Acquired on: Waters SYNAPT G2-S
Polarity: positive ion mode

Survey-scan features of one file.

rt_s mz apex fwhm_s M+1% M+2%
23 815.6409 1.5e3 20 - -
23 136.9406 6.9e2 53 - -
23 709.4465 5.4e2 20 - -
23 322.1349 4.8e2 32 - -
27 360.9600 5.9e2 32 - -
27 278.1062 3.3e2 41 - -
32 843.6928 9.3e2 25 - -
32 813.6174 5.8e2 44 - -
32 468.5806 4.7e2 46 - -
32 380.2946 4.6e2 41 - -
32 731.5289 4.3e2 49 - -
32 349.3272 3.9e2 44 - -
35 320.2950 6.7e2 49 - -
35 332.1818 4.5e2 36 - -
35 225.1966 4.3e2 20 - -
39 214.2549 8.6e2 29 - -
39 382.2541 8.0e2 49 - -
39 723.5168 6.8e2 36 - -
39 745.5497 6.5e2 34 - -
39 814.6412 6.2e2 25 - -
39 182.1895 5.3e2 37 - -
39 761.6005 4.4e2 32 - -
39 182.1737 4.2e2 37 - -
39 664.4659 4.2e2 49 - -
43 845.6926 1.7e3 54 - -
43 832.6730 7.6e2 29 - -
43 813.6382 5.9e2 34 - -
43 631.1158 5.0e2 34 - -
43 734.5369 5.0e2 44 - -
47 342.0182 6.6e2 32 - -
52 472.3513 1.9e3 57 - -
52 227.1844 9.1e2 49 - -
52 343.2938 6.2e2 53 - -
52 371.0644 5.3e2 41 - -
52 144.9276 4.3e2 22 - -
52 794.7208 3.1e2 20 - -
52 401.2077 3.1e2 41 - -
55 844.6869 7.9e2 32 - -
55 829.6758 6.7e2 42 - -
55 461.1947 5.0e2 42 - -
55 261.1953 3.1e2 36 - -
60 327.2019 8.0e2 25 - -
60 786.5946 7.9e2 53 - -
60 318.7183 6.2e2 32 - -
60 186.1855 6.0e2 29 - -
60 233.1634 6.0e2 41 - -
60 818.6755 5.8e2 20 - -
60 259.2805 5.7e2 32 - -
60 362.3654 5.1e2 16 - -
60 298.3460 4.9e2 41 - -
60 432.2770 4.2e2 16 - -
60 238.1793 4.0e2 44 - -
60 787.5791 3.3e2 44 - -
64 801.6233 7.8e2 49 71 -
64 827.6454 7.1e2 29 70 108
64 783.1498 6.7e2 34 - -
64 696.6459 5.3e2 29 - -
67 836.2252 1.3e3 41 - -
76 327.0772 8.3e3 21 - -
76 227.1800 5.9e3 34 - -
76 399.2475 4.9e3 22 - -
81 133.0646 7.6e3 17 - -
81 221.0823 6.2e3 30 - -
81 135.1168 3.6e3 17 - -
85 445.2907 7.5e3 30 - -
85 469.1603 6.3e3 16 - -
85 133.0861 6.0e3 51 - -
90 177.1123 4.4e3 56 - -
93 345.2061 4.0e3 21 - -
106 768.5499 8.5e3 34 - -
111 741.5203 5.9e3 26 - -
111 476.2797 3.4e3 30 - -
111 772.5801 3.2e3 35 - -
115 492.2469 8.0e3 12 - -
115 532.2778 6.5e3 16 - -
115 524.2736 6.4e3 16 - -
115 564.2458 5.3e3 21 - -
115 516.3054 3.9e3 16 - -
120 159.1166 9.0e3 16 - -
120 208.0638 8.3e3 16 - -
120 128.0623 7.6e3 16 - -
120 213.1634 6.1e3 12 - -
120 185.1323 5.5e3 16 - -
120 141.0700 5.1e3 16 - -
120 145.1010 4.3e3 30 - -
124 317.2252 7.3e3 21 - -
124 558.2464 4.2e3 16 - -
127 202.1800 3.9e3 42 - -
127 316.2109 2.3e3 42 - -
127 770.5043 1.9e3 81 - -
127 802.4718 1.7e3 30 - -
132 122.0238 6.5e3 25 - -
132 835.5914 5.6e3 38 - -
132 476.2446 3.2e3 38 - -
132 432.2785 2.9e3 46 - -
132 682.3287 2.8e3 21 - -
132 726.2948 2.6e3 17 - -
132 393.2072 2.2e3 38 - -
132 761.4453 2.0e3 30 - -
132 437.2330 1.9e3 26 - -
132 446.3973 1.9e3 43 - -
132 321.2088 1.6e3 17 - -
136 365.1562 9.5e3 60 - -
136 824.5469 6.3e3 38 - -
136 542.2621 6.2e3 30 - -
136 321.1301 5.2e3 46 - -
136 513.2971 5.1e3 76 - -
136 371.2267 3.7e3 55 - -
136 565.3582 2.9e3 51 - -
136 693.1627 2.8e3 33 - -
136 514.5323 2.7e3 199 - -
136 737.4479 2.4e3 33 - -
136 237.1341 2.3e3 72 - -
136 359.1735 2.1e3 26 - -
136 349.1828 2.0e3 21 - -
136 405.1576 1.9e3 30 - -
136 217.1044 1.9e3 25 - -
136 781.1478 1.8e3 38 - -
136 357.1585 1.7e3 35 - -
136 814.0719 1.7e3 25 - -
136 767.4880 1.6e3 26 - -
136 740.2531 1.4e3 17 - -
136 357.0669 1.3e3 38 - -
141 702.2973 4.2e3 26 40 -
141 268.1474 3.9e3 47 - -
141 389.1730 2.7e3 30 - -
141 580.2992 2.7e3 17 - -
141 249.1342 2.6e3 51 - -
141 701.3953 2.6e3 25 - -
141 277.1044 2.5e3 59 - -
141 646.3321 2.4e3 26 - -
141 356.0696 2.1e3 249 - -
141 628.3227 2.0e3 17 - -
141 252.0985 1.9e3 17 - -
141 367.1937 1.4e3 22 - -
141 105.9539 1.3e3 102 - -
145 740.4606 9.2e3 25 - -
145 819.5097 7.0e3 42 - -
145 828.5080 4.6e3 21 - -
145 650.1669 3.0e3 72 - -
145 705.1290 2.7e3 38 - -
145 453.1662 2.6e3 30 - -
145 827.5373 2.3e3 35 - -
145 745.4171 2.3e3 17 - -
145 680.3148 2.3e3 21 - -
145 324.3248 1.4e3 72 - -
150 284.1138 5.0e3 43 - -
150 122.0714 4.2e3 35 - -
150 230.1401 2.9e3 43 - -
150 489.3143 2.4e3 47 - -
150 708.1255 2.2e3 30 - -
150 802.4783 2.0e3 30 - -
150 613.1813 2.0e3 144 - -
150 710.1216 1.8e3 16 - -
150 221.1388 1.8e3 21 - -
150 686.3295 1.7e3 25 - -
150 388.2373 1.7e3 37 - -
150 802.0212 1.6e3 21 - -
150 747.5313 1.6e3 47 - -
150 786.4507 1.5e3 26 - -
150 836.0845 1.5e3 43 79 -
150 550.2205 1.5e3 25 - -
150 745.5533 1.5e3 42 - -
150 233.0786 1.4e3 21 - -
150 165.0481 1.1e3 21 - -
153 248.1502 7.2e3 47 - -
153 395.1662 4.6e3 26 - -
153 266.1607 3.3e3 51 - -
153 779.1480 2.8e3 38 74 -
153 211.1186 2.5e3 35 - -
153 103.9556 2.3e3 128 - -
153 537.1633 1.8e3 171 - -
153 725.5175 1.8e3 35 - -
153 707.1280 1.8e3 30 - -
153 503.1059 1.4e3 26 - -
153 824.0340 1.1e3 30 - -
157 483.2185 3.8e3 38 - -
157 527.2443 3.5e3 26 - -
157 533.3371 2.9e3 21 - -
157 662.3272 2.2e3 25 - -
157 459.2818 1.8e3 47 - -
157 472.3404 1.6e3 46 - -
157 681.4932 1.5e3 38 - -
157 323.1962 1.4e3 17 - -
157 127.0867 1.4e3 21 - -
162 426.3564 8.0e3 38 - -
162 139.0981 6.9e3 30 - -
162 466.2633 5.3e3 30 - -
162 428.3713 4.9e3 33 - -
162 577.3647 3.4e3 21 - -
162 769.5543 2.9e3 33 - -
162 555.3529 2.4e3 17 - -
162 571.2706 2.0e3 26 - -
162 746.5613 2.0e3 56 - -
162 450.3545 1.9e3 38 - -
162 770.0457 1.7e3 47 - -
162 614.1794 1.1e3 56 - -
166 484.2470 8.9e3 22 - -
166 199.1479 8.5e3 22 - -
166 502.2577 8.5e3 38 32 -
166 424.3405 7.9e3 30 21 -
166 141.0700 7.6e3 22 - -
166 183.1163 7.6e3 22 - -
166 211.1477 7.2e3 22 - -
166 411.2279 7.2e3 22 - -
166 293.2257 7.0e3 22 - -
166 208.0636 6.7e3 22 - -
166 420.2192 6.6e3 22 36 -
166 352.1568 6.6e3 22 - -
166 128.0623 6.5e3 22 - -
166 395.2540 6.4e3 22 - -
166 179.0849 6.4e3 22 - -
166 165.0697 6.4e3 22 - -
166 354.1721 6.2e3 22 - -
166 225.1634 6.0e3 22 - -
166 213.1636 5.8e3 22 - -
166 229.1581 5.6e3 22 - -
166 155.0851 5.6e3 22 - -
166 295.2050 5.4e3 22 - -
166 185.1323 5.3e3 22 - -
166 157.1011 5.2e3 22 - -
166 761.4672 5.2e3 30 - -
166 463.3017 5.0e3 17 - -
166 223.1480 4.9e3 22 - -
166 227.1797 4.9e3 26 - -
166 640.3431 4.8e3 22 - -
166 197.1317 4.6e3 22 - -
166 368.1886 4.6e3 22 - -
166 152.0617 4.6e3 22 - -
166 159.1167 4.3e3 26 - -
166 142.0774 4.2e3 21 - -
166 237.1631 4.2e3 22 - -
166 171.1164 4.0e3 22 - -
166 295.2404 3.9e3 17 - -
166 241.1585 3.9e3 22 - -
166 366.1722 3.8e3 47 - -
166 309.2565 3.7e3 22 - -
166 178.0774 3.7e3 17 - -
166 500.2193 3.7e3 17 - -
166 181.1013 3.4e3 21 - -
166 143.0853 3.4e3 22 - -
166 195.1161 3.3e3 17 - -
166 561.3565 3.0e3 38 - -
166 253.1947 2.9e3 26 - -
166 263.1790 2.7e3 21 - -
166 239.1788 2.7e3 60 - -
166 243.1740 2.5e3 17 - -
166 791.5565 2.4e3 56 - -
166 168.0812 2.3e3 17 - -
166 129.0692 2.3e3 17 - -
166 431.2407 2.2e3 38 - -
166 444.2543 2.2e3 17 - -
166 539.2459 2.1e3 30 - -
166 382.2040 2.1e3 72 - -
166 616.1736 1.9e3 68 - -
166 201.1634 1.8e3 25 - -
166 621.3913 1.7e3 52 - -
166 796.5795 1.6e3 38 - -
166 296.2941 1.5e3 86 - -
166 322.2120 1.4e3 35 - -
171 612.3058 8.3e3 26 32 -
171 703.5721 4.7e3 17 - -
171 241.1950 4.1e3 22 - -
171 400.3409 4.0e3 30 - -
171 194.1092 3.2e3 17 - -
171 277.1943 2.7e3 26 - -
171 598.3322 2.2e3 17 - -
171 131.0855 2.0e3 124 - -
171 820.5782 1.7e3 26 - -
171 234.1480 1.4e3 42 - -
174 552.2849 2.7e3 26 - -
174 150.0552 2.4e3 25 - -
174 572.3709 2.1e3 21 - -
179 193.1076 7.3e3 21 - -
179 169.1334 4.5e3 35 - -
179 654.2975 4.1e3 16 - -
179 666.1378 3.3e3 21 - -
179 799.5376 2.9e3 17 - -
179 652.1641 2.1e3 98 - -
179 668.1392 1.9e3 26 - -
179 159.0076 1.8e3 21 - -
179 531.3076 1.6e3 51 - -
179 181.1700 1.3e3 68 - -
179 435.2044 1.2e3 26 - -
183 842.5067 8.8e3 21 - -
183 794.5069 8.6e3 21 - -
183 848.5455 5.0e3 42 - -
183 289.0329 3.6e3 16 - -
183 693.1605 2.6e3 85 - -
183 534.2264 2.4e3 47 - -
183 798.5148 1.8e3 33 - -
183 530.3009 1.7e3 21 - -
183 737.4515 1.7e3 17 - -
183 525.2859 1.6e3 35 - -
183 514.3039 1.5e3 98 - -
183 191.0673 1.5e3 16 - -
187 263.0953 3.6e3 21 - -
187 415.2530 1.1e3 30 - -
187 144.9822 1.1e3 25 - -
192 209.1721 1.4e3 68 - -
192 288.1257 1.2e3 47 - -
192 498.2410 1.2e3 26 - -
195 325.2520 1.8e3 51 - -
200 450.2659 9.8e3 47 29 -
200 552.3994 6.3e3 33 33 -
200 538.3841 5.2e3 35 34 -
200 572.3651 3.3e3 30 - -
200 485.2578 2.7e3 38 - -
200 314.1414 2.2e3 51 - -
200 501.2842 1.9e3 37 - -
200 300.1256 1.7e3 47 - -
200 596.3306 1.6e3 64 - -
200 133.0862 1.5e3 33 - -
200 175.1476 1.2e3 37 - -
200 215.1424 1.0e3 42 - -
204 550.3838 8.9e3 33 36 -
204 442.3507 2.8e3 35 - -
204 546.2925 2.0e3 25 - -
204 524.3091 1.8e3 42 - -
204 153.0699 1.7e3 38 - -
204 520.3041 1.4e3 25 - -
204 536.3673 1.4e3 73 - -
204 828.5121 1.3e3 35 - -
204 213.1263 9.1e2 21 - -
209 515.3122 9.1e3 38 31 -
209 526.3265 8.8e3 38 29 -
209 124.9998 6.0e3 51 - -
209 508.3730 3.7e3 47 - -
209 119.0350 3.3e3 21 - -
209 536.1632 3.0e3 169 - -
209 440.3356 2.7e3 46 - -
209 341.0172 2.7e3 185 - -
209 332.2425 2.5e3 21 - -
209 599.4364 2.5e3 21 - -
209 161.1324 2.1e3 59 - -
209 784.4887 1.6e3 35 - -
209 115.0542 1.5e3 89 - -
209 175.1114 1.1e3 42 - -
209 530.3197 9.9e2 17 - -
213 590.1924 8.0e3 30 31 -
213 508.3377 6.1e3 43 - -
213 553.2401 5.8e3 51 - -
213 536.2638 4.2e3 21 33 -
213 139.0504 2.7e3 21 - -
213 336.2401 2.1e3 25 - -
213 528.3412 2.1e3 77 - -
213 575.2216 1.7e3 56 - -
213 317.2259 1.6e3 30 - -
213 585.3169 1.6e3 47 - -
213 221.0845 1.6e3 173 - -
213 217.1041 1.4e3 59 - -
213 510.3866 1.1e3 21 - -
213 307.2407 1.1e3 30 - -
216 705.1290 2.1e3 106 70 -
216 415.0354 2.0e3 169 - -
216 594.3047 1.7e3 21 - -
216 357.0673 1.4e3 195 - -
216 120.0809 1.2e3 38 - -
216 664.4536 1.1e3 85 - -
221 482.3589 4.7e3 64 31 -
221 508.2812 3.0e3 47 49 -
221 258.1101 2.2e3 73 - -
221 485.2860 2.2e3 77 - -
221 781.1462 1.7e3 106 - -
221 476.2456 1.5e3 51 - -
221 207.0323 1.0e3 42 - -
225 468.3067 5.0e3 38 - -
225 670.3301 1.6e3 21 - -
230 464.3114 5.6e3 38 - -
230 627.5313 4.7e3 30 47 -
230 466.2636 3.6e3 37 - -
230 625.5151 2.9e3 21 - -
230 548.2735 2.4e3 64 - -
230 836.5393 1.8e3 38 - -
230 448.2495 1.5e3 64 - -
230 750.5598 1.1e3 26 - -
230 343.2947 1.1e3 52 - -
230 308.1844 1.0e3 64 - -
234 484.2801 8.8e3 38 - -
234 564.2459 7.1e3 47 35 -
234 612.2941 2.3e3 26 - -
234 808.5091 1.8e3 30 - -
234 688.3431 1.8e3 33 - -
234 626.3624 1.6e3 30 - -
234 282.0512 1.5e3 153 - -
234 812.5388 9.5e2 26 - -
239 478.2905 8.5e3 38 31 -
239 500.2780 7.4e3 54 29 -
239 524.2721 5.3e3 46 32 -
239 599.5004 3.0e3 43 37 -
239 646.3313 2.7e3 30 - -
239 562.2262 2.3e3 30 - -
239 623.5000 2.2e3 59 - -
239 481.2311 1.8e3 56 - -
239 610.3054 1.8e3 33 - -
239 558.2359 1.6e3 59 - -
239 602.2030 1.5e3 33 - -
239 538.1629 1.3e3 68 - -
239 668.1374 1.3e3 33 - -
239 241.2353 1.1e3 42 - -
